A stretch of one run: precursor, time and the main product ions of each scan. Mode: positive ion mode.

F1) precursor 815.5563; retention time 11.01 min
Peak m/z, height
815.549, 1.00
797.536, 0.09
798.539, 0.06
771.521, 0.06
772.524, 0.05
799.539, 0.01
773.523, 0.01
788.550, 0.01
595.329, 0.01
787.547, 0.01

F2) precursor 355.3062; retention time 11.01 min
Peak m/z, height
355.304, 1.00
353.286, 0.41
331.300, 0.09
107.083, 0.07
303.304, 0.06
149.158, 0.05
283.193, 0.05
111.115, 0.04
167.999, 0.04
237.085, 0.04

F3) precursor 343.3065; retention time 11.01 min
Peak m/z, height
343.303, 1.00
341.290, 0.18
250.117, 0.05
184.130, 0.04
240.226, 0.03

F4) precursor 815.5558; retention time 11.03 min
Peak m/z, height
815.548, 1.00
797.537, 0.13
771.522, 0.06
798.539, 0.05
772.521, 0.04
799.546, 0.02
787.546, 0.01
773.539, 0.01
595.336, 0.01
184.075, 0.01

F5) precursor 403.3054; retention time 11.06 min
Peak m/z, height
403.302, 1.00
401.284, 0.91
365.286, 0.26
201.162, 0.16
135.116, 0.16
385.341, 0.14
123.118, 0.13
95.083, 0.12
159.116, 0.11
109.102, 0.11

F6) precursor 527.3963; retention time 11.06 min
Peak m/z, height
527.392, 1.00
525.342, 0.19
525.289, 0.16
427.298, 0.10
145.100, 0.09
485.379, 0.09
510.505, 0.09
265.131, 0.08
146.121, 0.08
199.160, 0.08

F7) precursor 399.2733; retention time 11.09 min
Peak m/z, height
397.251, 1.00
189.073, 0.65
229.108, 0.60
177.162, 0.55
214.077, 0.43
95.089, 0.42
258.103, 0.40
319.223, 0.40
211.151, 0.38
135.077, 0.34

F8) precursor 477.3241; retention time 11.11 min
Peak m/z, height
477.319, 1.00
437.286, 0.26
475.396, 0.19
439.294, 0.13
474.355, 0.12
455.299, 0.10
377.284, 0.10
109.099, 0.09
219.211, 0.09
135.081, 0.09

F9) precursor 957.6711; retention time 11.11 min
Peak m/z, height
957.658, 1.00
145.097, 0.10
537.378, 0.09
955.601, 0.09
405.331, 0.09
463.342, 0.08
286.951, 0.07
543.326, 0.07
477.372, 0.07
483.952, 0.07

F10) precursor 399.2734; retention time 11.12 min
Peak m/z, height
399.269, 1.00
175.060, 0.22
185.124, 0.20
396.325, 0.20
177.080, 0.15
397.336, 0.15
157.104, 0.15
324.195, 0.14
383.373, 0.14
397.260, 0.14

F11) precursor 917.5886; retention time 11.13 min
Peak m/z, height
917.577, 1.00
579.259, 0.50
639.280, 0.50
607.252, 0.36
565.244, 0.32
580.261, 0.29
885.551, 0.25
640.285, 0.25
552.273, 0.23
621.270, 0.22

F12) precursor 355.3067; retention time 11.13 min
Peak m/z, height
355.302, 1.00
353.287, 0.14
137.127, 0.05
109.100, 0.05
97.098, 0.05
303.303, 0.04
332.307, 0.04
313.295, 0.04
147.121, 0.04
111.119, 0.03

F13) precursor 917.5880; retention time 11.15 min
Peak m/z, height
917.575, 1.00
579.260, 0.45
639.279, 0.41
607.255, 0.39
580.264, 0.25
552.271, 0.20
640.281, 0.20
565.245, 0.17
885.552, 0.17
621.272, 0.16

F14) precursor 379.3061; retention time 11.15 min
Peak m/z, height
379.301, 1.00
377.284, 0.25
329.326, 0.06
377.185, 0.05
133.099, 0.04
163.150, 0.04
123.118, 0.03
245.228, 0.03
203.148, 0.03
177.160, 0.03

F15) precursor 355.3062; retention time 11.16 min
Peak m/z, height
355.302, 1.00
353.284, 0.18
95.086, 0.06
331.304, 0.05
225.187, 0.05
108.997, 0.04
143.052, 0.04
249.309, 0.04
136.938, 0.04
335.267, 0.04

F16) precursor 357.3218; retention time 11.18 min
Peak m/z, height
355.304, 1.00
357.318, 0.88
305.317, 0.07
191.133, 0.05
313.253, 0.05
308.369, 0.04
105.036, 0.04
163.150, 0.04
181.086, 0.04
332.309, 0.03

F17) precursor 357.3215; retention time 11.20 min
Peak m/z, height
357.318, 1.00
355.303, 0.80
175.114, 0.07
111.118, 0.06
109.102, 0.05
217.158, 0.05
95.083, 0.05
107.082, 0.05
171.123, 0.04
160.127, 0.04

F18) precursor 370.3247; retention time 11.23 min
Peak m/z, height
370.321, 1.00
368.304, 0.83
367.304, 0.48
368.427, 0.20
175.119, 0.15
137.132, 0.12
93.070, 0.10
113.105, 0.10
161.110, 0.10
105.070, 0.09

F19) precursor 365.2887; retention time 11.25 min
Peak m/z, height
365.286, 1.00
109.102, 0.11
95.085, 0.08
123.119, 0.08
107.083, 0.07
317.321, 0.06
111.118, 0.05
363.345, 0.05
135.117, 0.05
318.145, 0.05

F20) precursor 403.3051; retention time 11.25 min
Peak m/z, height
403.301, 1.00
401.286, 0.45
365.284, 0.18
163.077, 0.11
401.332, 0.10
147.115, 0.10
109.104, 0.09
161.134, 0.09
213.168, 0.09
243.212, 0.09

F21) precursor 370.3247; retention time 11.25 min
Peak m/z, height
370.323, 1.00
368.308, 0.69
367.308, 0.22
368.430, 0.17
111.118, 0.16
110.103, 0.15
368.221, 0.15
240.105, 0.13
137.135, 0.12
95.082, 0.11

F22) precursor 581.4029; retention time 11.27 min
Peak m/z, height
165.093, 1.00
145.100, 0.89
159.116, 0.81
157.101, 0.72
197.134, 0.67
563.384, 0.64
183.117, 0.61
470.319, 0.59
175.148, 0.55
133.100, 0.52

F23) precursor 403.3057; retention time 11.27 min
Peak m/z, height
403.303, 1.00
401.288, 0.33
135.113, 0.14
163.148, 0.12
133.102, 0.10
365.287, 0.09
189.076, 0.08
123.117, 0.08
355.335, 0.08
149.138, 0.08

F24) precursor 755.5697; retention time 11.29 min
Peak m/z, height
413.266, 1.00
414.270, 0.34
367.305, 0.25
369.321, 0.18
365.283, 0.17
391.292, 0.15
368.306, 0.06
415.287, 0.06
301.146, 0.06
535.316, 0.06

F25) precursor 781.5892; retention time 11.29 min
Peak m/z, height
413.267, 1.00
414.269, 0.35
393.315, 0.31
391.301, 0.31
301.140, 0.11
392.305, 0.11
389.287, 0.10
394.315, 0.07
390.288, 0.07
415.282, 0.06

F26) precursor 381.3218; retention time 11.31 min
Peak m/z, height
381.316, 1.00
379.303, 0.88
149.131, 0.09
137.132, 0.08
109.097, 0.08
95.084, 0.07
163.149, 0.07
111.115, 0.06
379.188, 0.06
133.100, 0.06

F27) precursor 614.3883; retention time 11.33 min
Peak m/z, height
614.385, 1.00
344.992, 0.27
291.086, 0.24
300.997, 0.21
319.012, 0.20
149.024, 0.18
326.981, 0.17
457.114, 0.16
372.190, 0.15
249.040, 0.15

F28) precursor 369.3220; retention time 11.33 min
Peak m/z, height
369.318, 1.00
367.302, 0.94
149.133, 0.08
165.165, 0.08
163.152, 0.07
137.130, 0.07
95.085, 0.06
319.332, 0.06
367.219, 0.06
95.104, 0.05

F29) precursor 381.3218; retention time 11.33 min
Peak m/z, height
381.317, 1.00
379.303, 0.53
123.117, 0.08
107.084, 0.04
329.324, 0.04
121.100, 0.04
147.115, 0.04
161.129, 0.04
149.134, 0.03
139.149, 0.03

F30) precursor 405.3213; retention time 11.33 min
Peak m/z, height
405.317, 1.00
403.301, 0.65
137.132, 0.12
177.164, 0.12
253.092, 0.10
189.069, 0.09
105.072, 0.09
217.194, 0.08
133.102, 0.08
147.122, 0.08

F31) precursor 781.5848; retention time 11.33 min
Peak m/z, height
413.265, 1.00
393.317, 0.90
391.302, 0.60
395.333, 0.37
414.270, 0.26
394.319, 0.23
389.285, 0.21
392.302, 0.21
390.289, 0.16
149.025, 0.08

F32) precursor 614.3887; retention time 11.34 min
Peak m/z, height
614.384, 1.00
457.117, 0.40
249.041, 0.37
149.022, 0.25
569.244, 0.23
372.186, 0.23
291.086, 0.23
319.012, 0.22
263.055, 0.20
344.989, 0.20

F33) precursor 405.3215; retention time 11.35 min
Peak m/z, height
405.318, 1.00
403.301, 0.58
109.103, 0.09
217.111, 0.08
355.088, 0.08
161.132, 0.07
243.214, 0.06
219.126, 0.06
147.130, 0.06
175.061, 0.06

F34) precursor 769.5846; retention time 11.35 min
Peak m/z, height
381.318, 1.00
379.302, 0.79
413.265, 0.61
380.304, 0.23
382.322, 0.22
383.333, 0.20
377.285, 0.18
414.269, 0.14
378.288, 0.12
391.289, 0.07

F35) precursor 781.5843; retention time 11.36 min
Peak m/z, height
393.317, 1.00
391.302, 0.77
413.266, 0.64
395.333, 0.32
392.306, 0.29
394.322, 0.25
414.268, 0.20
389.286, 0.17
390.295, 0.13
779.577, 0.06

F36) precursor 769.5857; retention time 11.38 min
Peak m/z, height
381.319, 1.00
379.304, 0.75
413.267, 0.61
383.332, 0.36
382.320, 0.27
380.306, 0.19
414.269, 0.18
377.288, 0.16
149.024, 0.13
384.339, 0.10

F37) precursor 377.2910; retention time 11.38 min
Peak m/z, height
377.288, 1.00
177.074, 0.40
109.099, 0.36
329.328, 0.31
107.089, 0.25
163.057, 0.25
221.221, 0.20
123.119, 0.19
151.148, 0.18
145.111, 0.17

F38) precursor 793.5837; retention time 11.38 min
Peak m/z, height
149.023, 1.00
413.267, 0.90
405.317, 0.57
391.285, 0.52
403.302, 0.34
414.267, 0.26
167.034, 0.20
407.337, 0.18
279.162, 0.14
404.308, 0.11

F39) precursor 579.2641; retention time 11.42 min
Peak m/z, height
579.261, 1.00
503.245, 0.47
535.269, 0.47
173.133, 0.20
536.270, 0.17
504.255, 0.16
145.103, 0.15
105.069, 0.15
251.179, 0.15
577.401, 0.13

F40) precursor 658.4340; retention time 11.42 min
Peak m/z, height
658.429, 1.00
246.145, 0.25
274.142, 0.25
228.137, 0.18
486.279, 0.17
426.274, 0.16
222.154, 0.13
656.531, 0.12
175.145, 0.11
539.393, 0.11

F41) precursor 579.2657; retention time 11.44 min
Peak m/z, height
579.261, 1.00
503.244, 0.38
535.270, 0.25
504.248, 0.17
536.275, 0.11
420.229, 0.11
507.274, 0.07
421.240, 0.06
551.267, 0.06
537.282, 0.05

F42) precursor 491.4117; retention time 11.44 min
Peak m/z, height
491.407, 1.00
489.371, 0.19
489.412, 0.17
133.098, 0.13
109.096, 0.11
122.091, 0.11
476.435, 0.10
161.129, 0.09
475.394, 0.09
121.099, 0.09

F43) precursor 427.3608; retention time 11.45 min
Peak m/z, height
427.357, 1.00
425.360, 0.11
425.284, 0.09
381.319, 0.07
135.130, 0.07
163.146, 0.07
145.099, 0.06
389.288, 0.05
396.737, 0.05
313.180, 0.05

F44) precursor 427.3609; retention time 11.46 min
Peak m/z, height
427.356, 1.00
381.322, 0.09
390.287, 0.08
410.348, 0.08
389.282, 0.06
425.286, 0.06
411.315, 0.06
173.127, 0.06
424.328, 0.06
314.766, 0.06

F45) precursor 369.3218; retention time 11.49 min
Peak m/z, height
369.319, 1.00
367.303, 0.47
135.118, 0.10
109.100, 0.10
95.087, 0.07
149.132, 0.07
121.102, 0.06
123.117, 0.05
161.099, 0.05
97.101, 0.05

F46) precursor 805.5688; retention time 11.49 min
Peak m/z, height
413.264, 1.00
805.560, 0.67
414.269, 0.27
415.302, 0.13
803.608, 0.12
171.001, 0.12
427.286, 0.11
301.140, 0.11
468.423, 0.10
405.318, 0.10

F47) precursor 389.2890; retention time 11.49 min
Peak m/z, height
149.024, 1.00
167.034, 0.19
389.286, 0.16
150.026, 0.05
121.028, 0.04
168.037, 0.04
279.160, 0.03
163.055, 0.03
113.132, 0.03
177.074, 0.03

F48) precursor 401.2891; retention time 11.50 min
Peak m/z, height
401.286, 1.00
149.023, 0.28
399.266, 0.24
119.086, 0.21
203.095, 0.19
144.091, 0.16
385.294, 0.16
209.951, 0.16
189.168, 0.15
201.077, 0.15

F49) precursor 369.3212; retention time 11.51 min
Peak m/z, height
369.319, 1.00
367.305, 0.52
123.116, 0.07
111.115, 0.05
135.115, 0.05
109.099, 0.05
151.148, 0.04
257.187, 0.04
95.086, 0.04
98.107, 0.03

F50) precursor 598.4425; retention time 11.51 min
Peak m/z, height
598.437, 1.00
595.429, 0.50
325.124, 0.49
133.101, 0.47
596.415, 0.47
197.131, 0.44
121.099, 0.43
145.101, 0.41
448.336, 0.36
175.148, 0.34

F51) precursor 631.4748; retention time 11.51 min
Peak m/z, height
631.467, 1.00
629.412, 0.19
628.515, 0.08
165.129, 0.07
629.360, 0.07
629.533, 0.06
629.602, 0.06
479.361, 0.05
154.104, 0.05
159.119, 0.05

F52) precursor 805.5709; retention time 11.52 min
Peak m/z, height
805.563, 1.00
413.265, 0.78
427.282, 0.25
467.428, 0.21
405.330, 0.21
414.272, 0.18
465.417, 0.16
415.297, 0.16
417.316, 0.15
403.298, 0.12

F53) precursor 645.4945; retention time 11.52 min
Peak m/z, height
645.490, 1.00
643.435, 0.45
173.124, 0.12
642.529, 0.11
265.099, 0.10
312.329, 0.09
557.856, 0.09
163.108, 0.09
629.470, 0.09
628.452, 0.08

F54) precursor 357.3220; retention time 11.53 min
Peak m/z, height
357.319, 1.00
355.301, 0.24
123.115, 0.04
249.272, 0.03
232.762, 0.02
111.029, 0.02
205.049, 0.02
101.043, 0.02
149.133, 0.02
165.168, 0.02

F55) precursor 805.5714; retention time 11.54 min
Peak m/z, height
805.561, 1.00
413.268, 0.52
415.303, 0.20
427.281, 0.20
417.313, 0.18
414.264, 0.17
418.321, 0.12
441.311, 0.09
419.339, 0.09
369.317, 0.09

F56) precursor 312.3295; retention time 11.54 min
Peak m/z, height
312.325, 1.00
310.323, 0.06
183.107, 0.05

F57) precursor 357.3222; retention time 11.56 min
Peak m/z, height
357.320, 1.00
355.302, 0.18
257.118, 0.05
109.102, 0.04
123.114, 0.04
111.116, 0.04
119.053, 0.04
125.135, 0.03
161.096, 0.03
175.118, 0.03

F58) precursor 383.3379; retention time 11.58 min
Peak m/z, height
383.333, 1.00
381.319, 0.73
123.115, 0.09
109.100, 0.07
135.113, 0.07
137.131, 0.05
111.118, 0.05
149.131, 0.05
107.086, 0.04
151.146, 0.04

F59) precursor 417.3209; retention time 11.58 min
Peak m/z, height
417.319, 1.00
415.301, 0.54
149.022, 0.22
379.299, 0.18
414.268, 0.15
133.104, 0.09
173.133, 0.09
187.152, 0.08
415.369, 0.08
368.343, 0.08

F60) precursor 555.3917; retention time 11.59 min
Peak m/z, height
555.389, 1.00
553.279, 0.33
553.437, 0.32
179.086, 0.25
146.119, 0.24
512.404, 0.24
553.374, 0.23
552.410, 0.22
163.143, 0.22
312.290, 0.20

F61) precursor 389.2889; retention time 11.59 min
Peak m/z, height
149.024, 1.00
389.288, 0.73
167.032, 0.33
145.098, 0.21
191.087, 0.21
177.076, 0.18
175.064, 0.16
387.347, 0.15
177.159, 0.15
168.036, 0.14

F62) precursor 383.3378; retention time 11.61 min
Peak m/z, height
383.333, 1.00
381.319, 0.77
109.101, 0.04
121.098, 0.04
367.336, 0.04
125.132, 0.04
191.175, 0.04
247.238, 0.04
332.335, 0.03
175.119, 0.03

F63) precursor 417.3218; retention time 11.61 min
Peak m/z, height
417.317, 1.00
415.301, 0.50
149.023, 0.26
414.287, 0.11
293.187, 0.10
399.326, 0.10
135.119, 0.09
149.136, 0.08
167.033, 0.08
379.303, 0.08

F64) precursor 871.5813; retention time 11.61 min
Peak m/z, height
593.274, 1.00
871.572, 0.89
594.271, 0.38
533.256, 0.32
592.268, 0.28
491.427, 0.16
595.279, 0.14
481.367, 0.12
407.337, 0.11
534.258, 0.11

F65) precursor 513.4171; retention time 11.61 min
Peak m/z, height
511.362, 1.00
146.116, 0.36
165.074, 0.18
510.376, 0.16
487.270, 0.13
495.488, 0.12
479.424, 0.12
465.364, 0.12
229.199, 0.11
481.314, 0.11

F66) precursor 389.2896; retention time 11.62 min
Peak m/z, height
149.024, 1.00
389.284, 0.37
167.033, 0.19
374.299, 0.12
119.086, 0.10
147.117, 0.10
279.162, 0.09
137.132, 0.08
329.117, 0.08
87.872, 0.08

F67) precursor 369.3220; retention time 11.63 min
Peak m/z, height
369.318, 1.00
367.303, 0.30
123.116, 0.07
109.101, 0.06
95.085, 0.05
97.101, 0.04
133.098, 0.04
105.036, 0.03
149.129, 0.03
175.114, 0.03

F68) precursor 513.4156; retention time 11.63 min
Peak m/z, height
513.410, 1.00
511.358, 0.62
146.117, 0.23
417.314, 0.12
161.034, 0.10
95.103, 0.10
151.143, 0.09
122.100, 0.09
494.335, 0.09
225.080, 0.08

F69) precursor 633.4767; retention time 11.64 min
Peak m/z, height
633.471, 1.00
631.465, 0.32
122.097, 0.09
146.116, 0.08
577.479, 0.08
209.133, 0.07
615.554, 0.07
253.108, 0.07
631.318, 0.06
128.060, 0.05

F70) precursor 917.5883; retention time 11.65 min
Peak m/z, height
917.578, 1.00
639.282, 0.59
579.260, 0.57
607.254, 0.45
580.264, 0.38
552.272, 0.31
565.244, 0.29
640.283, 0.22
621.268, 0.18
503.244, 0.17

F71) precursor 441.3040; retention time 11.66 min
Peak m/z, height
441.300, 1.00
403.301, 0.24
439.395, 0.13
439.359, 0.12
401.284, 0.08
398.346, 0.07
439.303, 0.07
107.087, 0.06
303.305, 0.06
427.288, 0.05

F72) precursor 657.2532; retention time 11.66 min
Peak m/z, height
657.246, 1.00
639.236, 0.25
579.217, 0.23
607.211, 0.21
529.376, 0.17
537.186, 0.17
641.243, 0.13
655.483, 0.12
335.270, 0.12
655.345, 0.12

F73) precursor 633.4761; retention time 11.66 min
Peak m/z, height
633.469, 1.00
631.448, 0.26
631.467, 0.21
631.368, 0.11
146.118, 0.10
149.092, 0.10
203.176, 0.10
615.491, 0.09
615.420, 0.08
617.485, 0.08

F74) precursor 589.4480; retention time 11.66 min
Peak m/z, height
589.443, 1.00
587.422, 0.23
247.241, 0.15
243.132, 0.13
551.400, 0.12
489.410, 0.12
173.103, 0.11
146.118, 0.10
362.151, 0.10
187.149, 0.10

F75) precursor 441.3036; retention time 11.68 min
Peak m/z, height
441.298, 1.00
439.299, 0.13
439.398, 0.11
403.299, 0.10
404.307, 0.06
175.014, 0.04
438.370, 0.04
423.363, 0.04
393.317, 0.03
438.291, 0.03

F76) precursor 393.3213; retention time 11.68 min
Peak m/z, height
393.318, 1.00
391.301, 0.36
149.023, 0.13
149.132, 0.05
121.101, 0.05
147.117, 0.05
341.329, 0.04
167.033, 0.04
95.087, 0.03
133.098, 0.03

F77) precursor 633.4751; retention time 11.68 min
Peak m/z, height
633.471, 1.00
146.120, 0.15
631.397, 0.11
177.088, 0.10
630.481, 0.10
631.453, 0.08
107.087, 0.08
630.595, 0.08
547.346, 0.08
616.500, 0.07

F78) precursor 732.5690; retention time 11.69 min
Peak m/z, height
556.528, 1.00
538.520, 0.40
732.562, 0.37
557.533, 0.32
256.264, 0.25
379.301, 0.24
238.254, 0.22
357.322, 0.17
300.286, 0.16
539.523, 0.15

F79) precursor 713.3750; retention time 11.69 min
Peak m/z, height
713.368, 1.00
357.316, 0.50
358.324, 0.32
535.269, 0.29
711.593, 0.15
710.594, 0.13
711.692, 0.12
536.272, 0.12
293.168, 0.10
311.289, 0.09

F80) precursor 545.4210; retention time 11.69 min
Peak m/z, height
545.417, 1.00
543.385, 0.26
543.452, 0.19
533.339, 0.11
527.392, 0.11
124.093, 0.09
168.142, 0.09
177.174, 0.08
322.204, 0.08
109.103, 0.08

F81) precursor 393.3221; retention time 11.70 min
Peak m/z, height
391.301, 1.00
149.023, 0.61
109.101, 0.34
95.085, 0.20
105.068, 0.19
133.102, 0.19
123.115, 0.18
149.130, 0.14
137.129, 0.13
343.339, 0.13

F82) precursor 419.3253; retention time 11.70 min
Peak m/z, height
149.023, 1.00
417.317, 0.59
379.300, 0.24
127.148, 0.21
167.034, 0.14
293.177, 0.12
150.028, 0.12
121.099, 0.10
275.164, 0.07
380.300, 0.06

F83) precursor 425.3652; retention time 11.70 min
Peak m/z, height
425.360, 1.00
423.326, 0.07
381.325, 0.06
411.358, 0.06
161.128, 0.06
159.122, 0.05
423.420, 0.05
315.122, 0.05
405.372, 0.05
95.086, 0.04

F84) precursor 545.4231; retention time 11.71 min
Peak m/z, height
545.417, 1.00
543.443, 0.13
543.386, 0.12
419.291, 0.09
501.404, 0.07
258.154, 0.06
389.215, 0.06
151.148, 0.06
542.368, 0.06
268.122, 0.06

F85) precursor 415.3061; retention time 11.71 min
Peak m/z, height
415.303, 1.00
149.024, 0.41
413.274, 0.26
127.148, 0.13
167.035, 0.13
175.056, 0.11
189.172, 0.10
109.104, 0.09
293.182, 0.09
189.076, 0.08

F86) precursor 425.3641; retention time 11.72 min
Peak m/z, height
425.359, 1.00
422.346, 0.15
381.318, 0.11
131.088, 0.08
369.235, 0.08
353.207, 0.07
185.136, 0.07
223.155, 0.06
423.336, 0.06
335.272, 0.06

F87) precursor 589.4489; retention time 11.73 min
Peak m/z, height
589.443, 1.00
587.421, 0.17
503.245, 0.15
549.282, 0.11
491.431, 0.10
586.433, 0.08
586.522, 0.06
161.132, 0.06
573.484, 0.06
282.231, 0.06

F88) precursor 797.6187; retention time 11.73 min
Peak m/z, height
441.296, 1.00
379.300, 0.28
442.298, 0.25
381.328, 0.23
405.323, 0.15
369.316, 0.14
443.301, 0.12
380.307, 0.11
357.315, 0.11
581.318, 0.10

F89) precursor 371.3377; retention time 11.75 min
Peak m/z, height
371.334, 1.00
369.319, 0.57
231.180, 0.04
369.258, 0.03
180.174, 0.03
109.103, 0.03
133.071, 0.03
137.137, 0.03
95.086, 0.03
224.112, 0.03

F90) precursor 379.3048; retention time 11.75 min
Peak m/z, height
379.302, 1.00
377.179, 0.11
95.086, 0.09
109.105, 0.04
149.131, 0.04
123.120, 0.04
150.135, 0.04
377.350, 0.03
359.699, 0.03
97.099, 0.03

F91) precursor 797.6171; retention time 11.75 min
Peak m/z, height
441.298, 1.00
379.299, 0.35
381.331, 0.25
442.303, 0.20
797.619, 0.17
417.319, 0.10
380.302, 0.10
439.305, 0.10
443.307, 0.09
400.358, 0.09

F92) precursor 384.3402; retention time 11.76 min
Peak m/z, height
384.337, 1.00
382.323, 0.80
381.319, 0.69
95.086, 0.39
121.102, 0.23
149.132, 0.19
368.354, 0.19
157.101, 0.15
166.167, 0.15
109.110, 0.13

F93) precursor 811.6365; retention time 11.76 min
Peak m/z, height
441.298, 1.00
393.315, 0.33
442.299, 0.33
395.333, 0.29
391.303, 0.21
809.575, 0.19
407.330, 0.17
394.314, 0.15
417.322, 0.12
315.165, 0.12

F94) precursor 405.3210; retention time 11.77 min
Peak m/z, height
405.317, 1.00
403.301, 0.32
137.131, 0.11
107.084, 0.08
149.021, 0.07
191.087, 0.06
135.118, 0.05
173.133, 0.05
133.092, 0.04
403.370, 0.04

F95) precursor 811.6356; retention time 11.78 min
Peak m/z, height
441.297, 1.00
393.319, 0.40
442.302, 0.29
395.334, 0.23
391.300, 0.16
809.582, 0.13
415.307, 0.10
383.335, 0.09
407.334, 0.09
394.319, 0.08

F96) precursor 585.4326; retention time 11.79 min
Peak m/z, height
585.432, 1.00
583.417, 0.99
161.147, 0.66
441.319, 0.65
175.145, 0.58
504.361, 0.56
582.476, 0.53
352.243, 0.51
353.248, 0.44
197.129, 0.44

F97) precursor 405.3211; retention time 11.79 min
Peak m/z, height
405.317, 1.00
403.302, 0.24
109.101, 0.10
107.085, 0.09
163.151, 0.08
95.086, 0.08
355.335, 0.08
191.089, 0.07
123.114, 0.07
177.161, 0.07

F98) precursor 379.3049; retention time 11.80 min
Peak m/z, height
379.300, 1.00
149.136, 0.10
233.227, 0.08
377.179, 0.06
312.223, 0.06
364.156, 0.05
163.145, 0.05
207.216, 0.05
82.885, 0.05
95.088, 0.05

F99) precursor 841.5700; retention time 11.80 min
Peak m/z, height
841.561, 1.00
441.295, 0.90
427.296, 0.29
419.335, 0.24
442.295, 0.22
429.312, 0.17
421.350, 0.16
427.397, 0.14
315.154, 0.13
425.290, 0.12

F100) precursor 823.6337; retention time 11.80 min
Peak m/z, height
441.297, 1.00
405.316, 0.42
442.301, 0.21
407.335, 0.21
403.301, 0.15
429.318, 0.13
409.346, 0.12
455.331, 0.10
393.320, 0.10
443.313, 0.09

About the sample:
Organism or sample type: Cyanobacteria
Acquired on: maXis
Preparation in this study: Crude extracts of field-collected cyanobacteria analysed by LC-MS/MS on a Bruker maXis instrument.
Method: maXis LC-MS/MS
Material: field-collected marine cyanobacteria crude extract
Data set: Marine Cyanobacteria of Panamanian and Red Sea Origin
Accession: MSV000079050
